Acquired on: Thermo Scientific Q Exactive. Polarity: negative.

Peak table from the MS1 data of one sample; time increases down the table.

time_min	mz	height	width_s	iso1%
9.59	164.003	9.3e4	9	-
9.59	173.004	9.8e4	14	-
9.60	121.014	1.3e5	19	-
9.61	120.016	1.8e5	21	-
9.61	214.069	8.9e4	15	-
9.61	261.181	4.6e5	14	-
9.61	252.082	7.8e4	8	-
9.62	137.027	7.6e4	15	-
9.63	268.122	3.9e5	17	-
9.63	236.105	1.1e5	22	-
9.63	211.064	9.0e4	7	-
9.63	116.928	4.4e5	4	-
9.63	343.172	8.3e4	8	-
9.64	76.970	2.7e5	5	-
9.64	294.179	2.6e5	51	-
9.64	170.079	1.9e5	15	-
9.64	228.064	1.2e5	15	-
9.64	215.014	1.2e5	40	-
9.64	298.048	8.6e4	6	-
9.64	143.107	3.4e5	281	-
9.64	199.170	1.9e5	247	-
9.64	157.086	1.2e5	59	-
9.65	172.957	3.3e5	17	-
9.65	131.043	1.9e5	9	-
9.65	92.034	1.6e5	23	-
9.65	215.064	8.0e4	9	-
9.65	221.989	5.4e5	18	-
9.65	343.053	5.4e5	17	13
9.65	131.138	2.1e5	11	-
9.65	95.980	1.2e5	10	-
9.65	383.046	8.9e4	7	-
9.66	210.061	4.0e5	9	-
9.66	212.067	2.3e5	9	-
9.66	235.953	2.0e5	14	-
9.66	96.977	7.5e4	4	-
9.67	181.966	1.1e5	2	-
9.67	208.985	5.2e5	2	-
9.67	164.000	1.2e5	3	-
9.67	209.057	1.0e5	7	-
9.68	265.074	2.1e5	61	-
9.68	131.139	1.8e5	4	-
9.68	418.000	1.4e5	2	-
9.68	543.014	1.0e5	2	-
9.68	276.066	1.0e5	11	-
9.68	208.054	9.0e4	8	-
9.68	294.028	8.8e4	14	-
9.69	115.040	3.5e5	9	-
9.69	124.050	1.8e5	4	-
9.69	131.043	1.7e5	2	-
9.69	297.972	9.7e4	2	-
9.69	123.961	5.5e5	2	-
9.70	101.061	3.1e5	13	-
9.70	284.267	1.1e5	44	-
9.72	81.953	1.8e5	3	-
9.72	75.008	5.2e5	6	-
9.72	874.093	1.7e5	5	47
9.73	83.025	4.3e5	12	-
9.73	150.022	3.8e5	5	-
9.73	277.083	3.1e5	7	-
9.73	749.079	2.5e5	6	-
9.73	374.036	1.3e5	6	-
9.73	626.061	7.6e4	5	-
9.74	125.004	4.4e5	6	-
9.74	206.010	3.5e5	7	-
9.74	106.981	3.0e5	5	-
9.74	80.965	9.8e4	5	-
9.74	125.958	7.7e4	4	-
9.75	624.065	3.2e5	6	23
9.75	129.056	2.5e5	346	-
9.75	81.953	2.1e5	3	-
9.75	85.999	4.2e5	4	-
9.75	115.040	3.5e5	2	-
9.75	115.076	3.0e5	42	-
9.76	224.023	5.8e5	15	-
9.76	138.019	4.1e5	19	-
9.76	254.981	1.8e5	6	-
9.76	106.041	9.3e4	2	-
9.77	521.032	2.1e5	9	16
9.78	115.040	3.3e5	23	-
9.78	152.986	3.1e5	8	-
9.78	646.047	1.3e5	8	-
9.79	187.002	9.7e4	11	-
9.79	123.964	5.0e5	1	-
9.79	173.081	9.5e4	11	-
9.80	83.025	3.9e5	2	-
9.81	272.999	1.2e5	11	-
9.81	543.014	8.4e4	5	-
9.81	164.058	1.2e5	13	-
9.82	418.000	1.5e5	5	-
9.82	286.977	1.1e5	12	-
9.83	266.086	1.2e5	7	-
9.83	83.025	3.6e5	1	-
9.83	310.996	8.8e4	6	-
9.85	181.966	1.2e5	10	-
9.86	138.019	4.8e5	6	-
9.86	355.981	8.3e4	9	-
9.88	83.025	4.1e5	11	-
9.88	209.949	3.4e5	8	-
9.88	154.947	9.7e4	19	-
9.88	310.096	8.2e4	7	-
9.89	96.045	2.1e5	12	-
9.89	115.076	2.9e5	3	-
9.89	123.964	1.1e5	6	-
9.90	122.975	1.6e5	27	-
9.91	120.020	8.8e4	10	-
9.91	123.988	8.3e4	18	-
9.93	112.985	1.3e5	80	-
9.93	119.947	8.6e4	11	-
9.94	190.036	7.6e4	16	-
9.95	124.052	9.6e4	3	-
9.96	282.084	3.8e5	29	-
9.96	101.061	3.0e5	4	-
9.96	235.953	1.7e5	18	-
9.96	278.000	8.1e4	14	-
9.98	362.102	2.9e5	8	15
9.99	101.060	2.8e5	3	-
10.00	105.989	3.7e5	5	-
10.00	94.030	1.5e5	6	-
10.01	392.039	2.4e5	13	-
10.01	330.020	2.2e5	12	-
10.01	327.046	1.2e5	9	-
10.01	491.093	1.1e5	7	-
10.02	267.025	1.5e5	8	-
10.03	370.057	1.3e5	10	-
10.03	101.060	2.9e5	3	-
10.04	105.989	4.1e5	3	-
10.04	83.025	4.0e5	6	-
10.06	279.232	2.1e5	2	-
10.07	426.012	1.3e5	8	16
10.08	94.030	2.8e5	4	-
10.08	131.043	1.3e5	8	-
10.10	101.060	2.9e5	4	-
10.10	106.041	1.0e5	2	-
10.11	105.989	4.7e5	4	-
10.12	220.028	2.9e5	9	-
10.12	142.051	7.6e4	12	-
10.13	148.024	1.2e5	5	-
10.14	73.029	5.3e5	97	-
10.14	101.060	2.7e5	1	-
10.15	229.991	5.5e5	20	-
10.15	83.025	3.6e5	4	-
10.15	115.076	3.0e5	23	-
10.15	413.046	7.5e4	10	-
10.16	97.048	1.7e5	5	-
10.16	139.983	8.4e4	4	-
10.17	166.996	3.3e5	13	-
10.17	227.936	7.7e4	9	-
10.18	147.021	2.6e5	13	-
10.18	131.042	1.3e5	10	-
10.19	83.025	3.4e5	1	-
10.19	102.027	2.1e5	16	-
10.19	313.017	1.7e5	9	-
10.19	251.973	1.2e5	15	-
10.19	170.079	1.0e5	30	-
10.19	334.999	9.4e4	7	-
10.20	130.132	3.2e5	1	-
10.20	292.010	2.4e5	12	-
10.20	313.992	1.2e5	13	-
10.21	128.071	1.8e5	57	-
10.21	131.138	1.3e5	8	-
10.21	352.028	1.2e5	8	-
10.22	97.049	2.4e5	4	-
10.23	122.025	9.2e4	3	-
10.24	99.008	1.6e5	19	-
10.24	391.039	1.4e5	6	-
10.24	331.021	1.1e5	8	-
10.24	78.035	1.9e5	7	-
10.24	225.012	1.8e5	12	-
10.25	117.019	3.0e5	41	-
10.25	145.071	2.2e5	3	-
10.25	126.019	9.3e4	13	-
10.25	100.040	8.9e4	40	-
10.25	166.014	3.4e5	12	-
10.26	101.060	3.0e5	4	-
10.26	122.025	9.6e4	7	-
10.26	154.014	9.0e4	12	-
10.26	156.066	8.8e4	85	-
10.28	170.009	1.2e5	10	-
10.28	96.076	7.9e4	8	-
10.29	140.089	1.2e5	3	-
10.29	183.012	8.4e4	11	-
10.29	144.959	2.2e5	10	-
10.29	139.983	1.3e5	9	16
10.30	123.020	8.6e4	21	-
10.30	110.024	7.5e4	16	-
10.32	101.060	2.7e5	2	-
10.34	101.061	2.8e5	103	-
10.34	144.957	1.3e5	3	-
10.36	147.986	8.0e4	11	-
10.36	123.962	7.8e4	7	-
10.36	247.166	1.3e5	12	-
10.38	123.964	7.7e4	2	-
10.39	87.020	1.7e5	16	-
10.39	145.070	1.0e5	8	-
10.41	148.100	7.8e4	3	-
10.41	76.970	1.3e5	62	-
10.43	115.076	2.5e5	177	-
10.43	283.078	1.5e5	56	-
10.44	123.964	8.7e4	3	-
10.46	124.051	9.1e4	9	-
10.47	150.039	2.9e5	47	9
10.49	149.047	3.5e5	46	8
10.49	230.046	1.4e5	38	-
10.53	130.135	3.8e5	2	-
10.55	130.040	3.5e5	3	-
10.58	130.136	1.0e5	3	-
10.58	123.962	8.1e4	6	-
10.61	141.070	7.6e4	5	-
10.62	87.020	2.5e5	22	-
10.65	123.963	8.5e4	3	-
10.66	130.040	2.7e5	8	-
10.67	124.052	8.8e4	2	-
10.67	130.038	1.9e5	2	-
10.70	130.136	1.7e5	1	-
10.70	140.962	8.2e4	5	-
10.72	141.069	7.6e4	1	-
10.75	124.051	8.9e4	9	-
10.77	140.964	8.9e4	5	-
10.77	123.963	8.4e4	5	-
10.78	130.040	1.8e5	5	-
10.79	102.056	1.2e5	39	-
10.80	179.067	8.1e4	36	-
10.81	177.096	1.7e5	37	13
10.84	130.134	1.5e5	4	-
10.84	297.145	1.1e5	37	-
10.84	141.070	8.6e4	11	-
10.86	537.664	1.2e5	47	-
10.86	130.039	1.5e5	4	-
10.86	140.963	9.0e4	5	-
10.86	123.963	8.2e4	6	-
10.91	130.135	1.4e5	7	-
10.92	130.133	1.2e5	3	-
10.92	141.069	7.9e4	3	-
10.98	209.949	1.7e5	11	-
10.98	140.963	1.0e5	5	-
10.99	123.963	9.0e4	6	-
11.00	106.041	9.4e4	1	-
11.02	180.142	9.4e4	3	-
11.02	141.069	9.0e4	4	-
11.02	179.987	8.1e4	2	-
11.03	116.111	1.8e5	3	-
11.03	123.989	1.1e5	41	-
11.05	116.032	1.7e5	3	-
11.05	130.041	1.1e5	5	-
11.05	140.964	9.6e4	5	-
11.06	141.070	9.9e4	9	-
11.07	202.048	1.2e5	29	-
11.08	195.051	2.2e5	50	-
11.08	163.040	1.4e5	36	13
11.08	196.025	1.4e5	18	-
11.08	123.964	1.1e5	4	-
11.09	172.957	2.6e5	25	-
11.09	154.947	1.4e5	23	-
11.09	131.035	2.1e5	34	-
11.09	119.050	1.1e5	27	-
11.09	123.962	1.0e5	3	-
11.09	140.962	9.2e4	4	-
11.09	168.066	7.6e4	15	-
11.10	201.071	3.1e5	49	-
11.10	196.994	1.8e5	21	-
11.10	215.014	1.1e5	12	-
11.10	116.111	2.6e5	3	-
11.10	124.051	1.2e5	8	-
11.10	221.030	9.0e4	16	-
11.10	122.976	8.6e4	18	-
11.11	212.059	1.2e5	14	-
11.11	93.034	1.1e5	88	-
11.11	120.020	8.5e4	21	-
11.12	327.063	1.1e5	41	-
11.12	254.106	2.8e5	10	-
11.12	143.991	1.2e5	32	-
11.12	123.963	1.2e5	4	-
11.12	130.039	1.1e5	4	-
11.12	183.037	1.0e5	18	-
11.13	224.165	4.0e5	12	-
11.13	124.984	3.8e5	19	-
11.13	262.069	3.0e5	30	14
11.13	116.032	2.7e5	3	-
11.13	235.953	2.6e5	21	-
11.13	278.000	2.6e5	19	-
11.13	200.023	2.1e5	19	-
11.13	199.055	1.9e5	20	-
11.13	265.044	1.5e5	31	-
11.13	236.096	1.4e5	11	-
11.13	179.989	1.2e5	4	-
11.13	130.041	1.1e5	3	-
11.13	221.104	9.0e4	110	-
11.13	222.015	8.6e4	34	-
11.13	134.047	4.1e5	82	-
11.13	135.971	2.1e5	23	-
11.13	322.078	8.5e4	27	-
11.13	165.022	8.5e4	11	-
11.14	119.947	8.1e4	30	-
11.15	140.963	1.1e5	4	-
11.16	116.031	2.7e5	3	8
11.18	225.015	3.1e5	21	12
11.18	124.052	9.8e4	3	-
11.18	180.145	9.6e4	3	-
11.18	140.964	8.7e4	2	-
11.18	123.964	8.5e4	3	-
11.18	179.991	8.2e4	3	-
11.19	116.112	2.4e5	3	-
11.19	141.071	1.0e5	3	-
11.19	130.135	9.6e4	3	-
11.21	179.988	1.0e5	6	-
11.23	130.039	9.7e4	10	-
11.25	141.069	1.1e5	8	-
11.26	526.165	1.0e5	39	23
11.26	179.991	7.8e4	7	-
11.26	130.041	7.6e4	7	-
11.27	514.672	1.1e5	61	-
11.27	180.145	7.5e4	6	-
11.30	124.052	8.3e4	5	-
11.30	130.135	7.8e4	6	-
11.33	141.070	1.2e5	5	-
11.33	525.158	9.0e4	29	-
11.34	140.964	1.2e5	2	-
11.34	123.964	1.0e5	7	-
11.34	116.031	2.8e5	3	8
11.36	116.112	3.0e5	2	-
11.36	525.664	2.0e5	57	-
11.38	116.111	3.5e5	4	-
11.38	124.051	1.3e5	4	-
11.38	141.070	1.2e5	5	-
11.40	236.992	1.2e5	44	18
11.41	283.028	1.5e5	34	-
11.45	223.019	1.0e5	41	-
11.46	116.111	4.0e5	4	-
11.46	524.656	2.0e5	26	-
11.46	501.664	1.3e5	25	46
11.46	183.004	1.1e5	91	-
11.46	143.021	8.9e4	58	-
11.46	116.033	3.0e5	3	-
11.47	156.990	5.7e5	72	-
11.50	116.031	4.9e5	3	-
11.50	123.963	2.0e5	3	-
11.50	140.963	1.3e5	7	-
11.51	127.001	8.8e4	56	-
11.52	123.963	2.2e5	2	-
11.52	418.000	7.6e4	14	-
11.53	122.033	1.6e5	435	-
11.53	203.029	1.1e5	32	-
11.53	198.074	5.1e5	21	8
11.53	258.083	3.0e5	17	-
11.54	116.032	4.8e5	2	-
11.54	356.171	1.2e5	15	-
11.55	116.111	5.3e5	2	-
11.56	202.026	6.2e5	36	-
11.56	115.040	3.7e5	104	-
11.57	485.633	7.8e4	12	-
11.57	116.032	5.6e5	3	-
11.58	322.069	1.1e5	2	-
11.58	88.004	9.6e4	8	-
11.58	124.050	5.4e5	3	-
11.58	352.121	7.8e4	11	-
11.59	196.061	6.3e5	7	10
11.59	222.134	5.0e5	21	9
11.59	185.022	2.4e5	5	-
11.59	145.025	1.2e5	6	-
11.59	384.087	9.4e4	3	-
11.60	83.025	5.9e5	41	-
11.60	146.045	4.9e5	5	7
11.60	360.071	3.6e5	5	12
11.60	119.034	1.8e5	23	-
11.60	266.019	1.7e5	16	-
11.60	259.057	1.4e5	6	-
11.60	350.109	9.3e4	7	-
11.60	396.005	8.0e4	5	-
11.60	144.030	2.3e5	8	-
11.60	111.020	2.0e5	51	-
11.60	148.007	1.6e5	5	-
11.60	331.012	8.4e4	8	-
11.60	482.123	8.2e4	8	-
11.60	174.992	7.8e4	31	-
11.61	126.019	1.1e5	9	-
11.61	261.028	7.8e4	6	-
11.61	321.076	7.6e4	5	-
11.61	116.035	3.4e5	3	8
11.61	221.066	9.3e4	6	-
11.62	187.072	5.9e5	5	8
11.62	362.106	3.5e5	5	-
11.62	515.101	1.4e5	6	23
11.62	462.058	9.9e4	5	-
11.62	199.969	6.2e5	7	-
11.62	231.098	4.6e5	6	13
11.62	206.010	3.2e5	22	-
11.62	357.109	2.6e5	11	-
11.62	196.072	1.9e5	6	-
11.62	81.953	1.8e5	6	-
11.62	749.080	1.7e5	5	-
11.62	210.999	1.3e5	51	-
11.62	646.048	8.5e4	7	-
11.62	130.135	7.6e4	2	-
11.63	341.113	1.3e5	5	-
11.63	105.019	1.2e5	8	-
11.63	287.034	1.2e5	6	-
11.64	499.050	4.9e5	6	12
11.64	134.047	4.0e5	3	-
11.64	125.004	3.4e5	6	-
11.64	106.981	2.5e5	4	-
